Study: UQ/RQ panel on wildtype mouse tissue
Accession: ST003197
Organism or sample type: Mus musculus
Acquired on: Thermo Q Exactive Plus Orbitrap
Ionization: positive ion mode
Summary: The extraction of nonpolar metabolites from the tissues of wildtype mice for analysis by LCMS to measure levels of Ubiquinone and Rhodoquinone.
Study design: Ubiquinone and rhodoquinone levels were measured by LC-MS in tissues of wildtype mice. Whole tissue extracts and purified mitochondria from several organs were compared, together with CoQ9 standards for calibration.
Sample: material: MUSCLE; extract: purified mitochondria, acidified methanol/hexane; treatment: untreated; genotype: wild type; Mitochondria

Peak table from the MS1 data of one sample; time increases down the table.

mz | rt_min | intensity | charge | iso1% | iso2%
647.465 | 8.31 | 1.3e4 | - | - | -
632.638 | 8.31 | 1.3e4 | - | - | -
889.660 | 8.31 | 1.2e4 | - | - | -
879.813 | 8.31 | 1.5e4 | - | - | -
906.864 | 8.32 | 4.0e4 | - | - | -
883.666 | 8.32 | 2.0e4 | - | - | -
868.695 | 8.32 | 1.7e4 | - | - | -
648.480 | 8.32 | 1.3e4 | - | - | -
773.437 | 8.32 | 2.7e4 | - | - | -
767.536 | 8.32 | 1.5e4 | - | - | -
939.733 | 8.32 | 1.3e4 | - | - | -
772.616 | 8.32 | 1.2e4 | - | - | -
672.528 | 8.32 | 3.8e4 | - | - | -
793.596 | 8.32 | 1.8e4 | - | - | -
863.617 | 8.32 | 1.7e4 | - | - | -
612.505 | 8.32 | 1.3e4 | - | - | -
814.649 | 8.32 | 1.2e4 | - | - | -
674.517 | 8.32 | 1.2e4 | - | - | -
704.518 | 8.33 | 1.6e4 | - | - | -
619.434 | 8.33 | 1.7e4 | - | - | -
832.641 | 8.33 | 1.3e4 | - | - | -
629.502 | 8.33 | 1.7e4 | - | - | -
605.412 | 8.33 | 1.4e4 | - | - | -
927.769 | 8.33 | 2.6e4 | - | - | -
967.749 | 8.33 | 2.1e4 | 1 | 75 | -
994.765 | 8.33 | 1.4e4 | - | - | -
751.537 | 8.34 | 1.8e4 | - | - | -
645.506 | 8.34 | 2.1e4 | - | - | -
766.531 | 8.35 | 3.2e4 | - | - | -
858.673 | 8.35 | 1.4e4 | - | - | -
872.738 | 8.35 | 1.2e4 | - | - | -
967.749 | 8.35 | 2.0e4 | - | - | -
629.502 | 8.35 | 1.8e4 | - | - | -
666.464 | 8.35 | 1.8e4 | - | - | -
933.872 | 8.35 | 1.6e4 | - | - | -
892.683 | 8.35 | 1.3e4 | - | - | -
917.701 | 8.36 | 3.0e4 | - | - | -
632.648 | 8.36 | 2.2e4 | - | - | -
730.423 | 8.36 | 2.1e4 | - | - | -
792.599 | 8.36 | 1.8e4 | - | - | -
788.603 | 8.36 | 1.8e4 | - | - | -
835.575 | 8.36 | 1.7e4 | - | - | -
774.460 | 8.36 | 1.6e4 | - | - | -
841.670 | 8.36 | 1.4e4 | - | - | -
945.727 | 8.36 | 1.4e4 | - | - | -
757.463 | 8.36 | 1.2e4 | - | - | -
879.613 | 8.36 | 2.3e4 | - | - | -
907.849 | 8.36 | 1.8e4 | 1 | 58 | -
677.483 | 8.36 | 1.6e4 | - | - | -
690.531 | 8.36 | 1.5e4 | - | - | -
884.659 | 8.36 | 1.3e4 | - | - | -
887.692 | 8.36 | 1.2e4 | - | - | -
705.508 | 8.36 | 1.2e4 | - | - | -
649.437 | 8.36 | 1.7e4 | - | - | -
935.700 | 8.36 | 1.7e4 | 1 | 54 | -
939.733 | 8.36 | 1.4e4 | - | - | -
865.667 | 8.36 | 1.3e4 | - | - | -
943.720 | 8.36 | 1.3e4 | - | - | -
793.605 | 8.37 | 1.7e4 | - | - | -
632.477 | 8.37 | 1.2e4 | - | - | -
891.690 | 8.37 | 1.8e4 | - | - | -
731.486 | 8.37 | 1.7e4 | - | - | -
763.553 | 8.37 | 1.2e4 | - | - | -
907.872 | 8.38 | 2.0e4 | - | - | -
817.449 | 8.38 | 2.2e4 | - | - | -
605.418 | 8.38 | 1.7e4 | - | - | -
879.809 | 8.38 | 1.6e4 | - | - | -
943.710 | 8.38 | 1.5e4 | - | - | -
939.722 | 8.38 | 1.3e4 | - | - | -
883.665 | 8.38 | 1.2e4 | - | - | -
938.730 | 8.38 | 1.2e4 | - | - | -
773.445 | 8.38 | 2.9e4 | - | - | -
891.684 | 8.38 | 2.0e4 | - | - | -
762.559 | 8.38 | 1.9e4 | - | - | -
886.701 | 8.38 | 1.5e4 | - | - | -
880.615 | 8.38 | 1.4e4 | - | - | -
915.701 | 8.38 | 1.4e4 | - | - | -
738.541 | 8.38 | 1.4e4 | - | - | -
832.628 | 8.38 | 1.3e4 | - | - | -
814.653 | 8.38 | 1.2e4 | - | - | -
885.684 | 8.38 | 2.0e4 | - | - | -
735.816 | 8.38 | 1.5e4 | - | - | -
675.500 | 8.38 | 1.3e4 | - | - | -
883.773 | 8.39 | 2.4e4 | - | - | -
868.697 | 8.39 | 1.8e4 | - | - | -
969.745 | 8.39 | 1.6e4 | - | - | -
746.559 | 8.39 | 1.3e4 | - | - | -
721.498 | 8.39 | 1.2e4 | - | - | -
811.566 | 8.39 | 1.2e4 | - | - | -
900.772 | 8.39 | 2.0e4 | - | - | -
863.610 | 8.39 | 1.7e4 | - | - | -
707.488 | 8.39 | 1.7e4 | - | - | -
941.726 | 8.39 | 1.6e4 | - | - | -
892.687 | 8.39 | 1.5e4 | - | - | -
933.688 | 8.39 | 1.5e4 | - | - | -
775.590 | 8.39 | 1.3e4 | - | - | -
733.545 | 8.39 | 1.2e4 | - | - | -
647.460 | 8.39 | 1.2e4 | - | - | -
751.526 | 8.40 | 1.8e4 | - | - | -
643.520 | 8.40 | 1.6e4 | - | - | -
632.639 | 8.40 | 1.5e4 | - | - | -
788.604 | 8.40 | 1.7e4 | - | - | -
934.884 | 8.40 | 2.6e4 | - | - | -
702.522 | 8.41 | 1.8e4 | - | - | -
880.632 | 8.41 | 1.4e4 | - | - | -
761.579 | 8.41 | 1.3e4 | - | - | -
748.553 | 8.41 | 1.9e4 | - | - | -
673.529 | 8.41 | 1.7e4 | - | - | -
661.509 | 8.41 | 1.6e4 | - | - | -
774.589 | 8.41 | 1.5e4 | - | - | -
639.617 | 8.41 | 1.3e4 | - | - | -
687.547 | 8.41 | 1.2e4 | - | - | -
832.636 | 8.42 | 1.3e4 | - | - | -
913.706 | 8.42 | 1.6e4 | - | - | -
843.680 | 8.42 | 1.2e4 | - | - | -
835.583 | 8.42 | 1.7e4 | - | - | -
659.511 | 8.42 | 1.4e4 | - | - | -
674.505 | 8.42 | 1.2e4 | - | - | -
879.620 | 8.42 | 2.0e4 | - | - | -
884.778 | 8.42 | 1.9e4 | - | - | -
649.444 | 8.42 | 1.9e4 | - | - | -
841.670 | 8.42 | 1.4e4 | - | - | -
787.601 | 8.42 | 1.2e4 | - | - | -
700.557 | 8.43 | 1.9e4 | - | - | -
693.483 | 8.43 | 1.3e4 | - | - | -
690.531 | 8.43 | 1.6e4 | - | - | -
968.754 | 8.43 | 1.3e4 | - | - | -
793.597 | 8.43 | 2.0e4 | - | - | -
705.512 | 8.43 | 1.6e4 | - | - | -
924.746 | 8.43 | 1.6e4 | - | - | -
633.455 | 8.43 | 1.3e4 | - | - | -
885.695 | 8.43 | 1.3e4 | - | - | -
777.582 | 8.43 | 1.3e4 | - | - | -
748.546 | 8.43 | 1.7e4 | - | - | -
791.558 | 8.43 | 1.4e4 | - | - | -
792.599 | 8.44 | 1.6e4 | - | - | -
648.469 | 8.44 | 1.5e4 | - | - | -
690.524 | 8.45 | 1.6e4 | - | - | -
854.586 | 8.45 | 1.4e4 | - | - | -
883.792 | 8.45 | 4.3e4 | 1 | 57 | -
842.681 | 8.45 | 1.2e4 | - | - | -
878.825 | 8.45 | 4.0e4 | - | - | -
682.486 | 8.46 | 2.4e4 | - | - | -
689.528 | 8.46 | 1.7e4 | - | - | -
793.587 | 8.46 | 1.6e4 | - | - | -
910.797 | 8.46 | 1.8e4 | - | - | -
900.758 | 8.46 | 3.0e4 | - | - | -
879.832 | 8.46 | 2.2e4 | - | - | -
880.626 | 8.46 | 1.6e4 | - | - | -
933.681 | 8.46 | 1.2e4 | - | - | -
935.702 | 8.47 | 1.9e4 | 1 | 54 | 87
788.611 | 8.47 | 1.8e4 | - | - | -
865.661 | 8.47 | 1.2e4 | - | - | -
871.720 | 8.47 | 2.6e4 | - | - | -
941.714 | 8.47 | 2.3e4 | - | - | -
909.680 | 8.47 | 2.1e4 | - | - | -
885.692 | 8.47 | 2.0e4 | - | - | -
943.719 | 8.47 | 1.7e4 | 1 | 56 | -
746.570 | 8.47 | 1.2e4 | - | - | -
879.627 | 8.47 | 2.1e4 | - | - | -
939.726 | 8.47 | 1.5e4 | - | - | -
717.555 | 8.47 | 1.4e4 | - | - | -
704.512 | 8.48 | 1.7e4 | - | - | -
909.801 | 8.48 | 2.3e4 | - | - | -
884.802 | 8.48 | 2.2e4 | - | - | -
751.536 | 8.48 | 1.8e4 | - | - | -
721.500 | 8.48 | 1.6e4 | - | - | -
909.655 | 8.48 | 2.2e4 | - | - | -
907.671 | 8.48 | 2.2e4 | 1 | 60 | -
912.707 | 8.48 | 1.9e4 | - | - | -
901.751 | 8.48 | 1.5e4 | - | - | -
639.618 | 8.48 | 1.4e4 | - | - | -
761.577 | 8.48 | 1.4e4 | - | - | -
776.579 | 8.48 | 1.4e4 | - | - | -
903.713 | 8.48 | 1.2e4 | - | - | -
942.731 | 8.48 | 1.2e4 | - | - | -
647.469 | 8.48 | 1.2e4 | - | - | -
753.514 | 8.49 | 2.0e4 | - | - | -
935.875 | 8.49 | 1.6e4 | - | - | -
746.558 | 8.49 | 1.4e4 | - | - | -
696.657 | 8.49 | 4.0e4 | - | - | -
635.463 | 8.49 | 3.2e4 | - | - | -
660.493 | 8.49 | 2.5e4 | - | - | -
817.450 | 8.49 | 2.3e4 | - | - | -
649.441 | 8.49 | 1.9e4 | - | - | -
935.720 | 8.49 | 1.8e4 | - | - | -
747.540 | 8.49 | 1.3e4 | - | - | -
832.633 | 8.49 | 1.3e4 | - | - | -
652.634 | 8.49 | 1.2e4 | - | - | -
673.541 | 8.49 | 1.4e4 | - | - | -
899.751 | 8.49 | 4.5e4 | - | - | -
617.471 | 8.50 | 1.9e4 | - | - | -
811.556 | 8.50 | 1.4e4 | - | - | -
907.872 | 8.50 | 1.7e4 | - | - | -
719.545 | 8.50 | 1.6e4 | - | - | -
934.884 | 8.50 | 2.6e4 | - | - | -
792.584 | 8.50 | 1.7e4 | - | - | -
793.599 | 8.50 | 2.0e4 | - | - | -
748.553 | 8.51 | 1.9e4 | - | - | -
675.505 | 8.51 | 1.2e4 | - | - | -
